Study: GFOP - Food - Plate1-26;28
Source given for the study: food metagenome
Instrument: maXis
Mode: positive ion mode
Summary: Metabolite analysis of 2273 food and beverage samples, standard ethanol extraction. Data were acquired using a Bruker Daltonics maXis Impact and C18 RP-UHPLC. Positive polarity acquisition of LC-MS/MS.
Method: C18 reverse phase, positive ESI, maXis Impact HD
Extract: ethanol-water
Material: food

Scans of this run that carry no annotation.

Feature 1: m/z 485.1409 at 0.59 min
146.060  9999, 147.063  1761, 305.078  1115, 190.049  536, 306.080  266, 323.089  251

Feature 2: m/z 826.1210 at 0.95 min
622.030  9999, 188.070  2900, 623.032  1722, 205.097  1672, 203.053  567, 189.075  330, 624.036  240, 206.100  214

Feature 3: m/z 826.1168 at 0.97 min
622.029  9999, 188.070  2514, 623.030  1658, 205.098  1479, 203.050  479, 189.075  334, 206.099  313, 644.009  288

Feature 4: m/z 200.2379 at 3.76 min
174.091  9999, 145.089  1809, 159.069  701, 175.095  623, 146.095  566, 173.088  350

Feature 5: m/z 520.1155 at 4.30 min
271.060  9999, 272.063  1378, 273.074  1020, 153.017  523

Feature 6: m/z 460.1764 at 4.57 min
299.053  9999, 448.162  4658, 177.053  4082, 255.066  2602

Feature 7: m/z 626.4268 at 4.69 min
623.032  9999, 624.034  2273, 626.426  1837, 541.008  969, 298.213  707, 513.346  432, 227.175  363, 216.136  358, 622.026  340, 608.407  282, 185.128  274, 559.022  271, 477.989  257, 329.217  253, 478.991  237

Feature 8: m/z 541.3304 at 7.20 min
485.264  9999, 104.107  2424, 486.268  1920, 539.320  1822, 339.291  1332, 146.982  1197, 86.097  321, 504.340  283, 541.334  224

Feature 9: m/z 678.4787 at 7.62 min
133.086  9999, 291.231  9359, 247.206  8256, 184.076  5605, 678.479  5117, 89.061  3532, 661.444  3213, 177.113  3032, 147.080  2702, 121.067  2302, 165.093  2052, 209.118  2032, 292.234  1551, 248.209  1321, 166.095  1121, 662.457  1111, 221.144  1101, 335.263  971

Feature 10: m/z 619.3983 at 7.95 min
540.006  9999, 477.990  3833, 558.016  2802, 475.993  1919, 455.987  1819, 393.972  1572, 415.974  1288, 413.976  1187, 331.953  907, 147.045  781, 351.962  688, 541.007  655, 291.940  506, 353.955  501, 437.341  478, 269.940  417, 289.943  416, 373.964  414

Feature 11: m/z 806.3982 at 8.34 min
806.401  9999, 184.074  3405, 244.135  601, 353.264  415

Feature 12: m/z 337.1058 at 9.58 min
298.311  9999, 256.262  2242, 299.311  1302, 298.272  526, 257.269  384
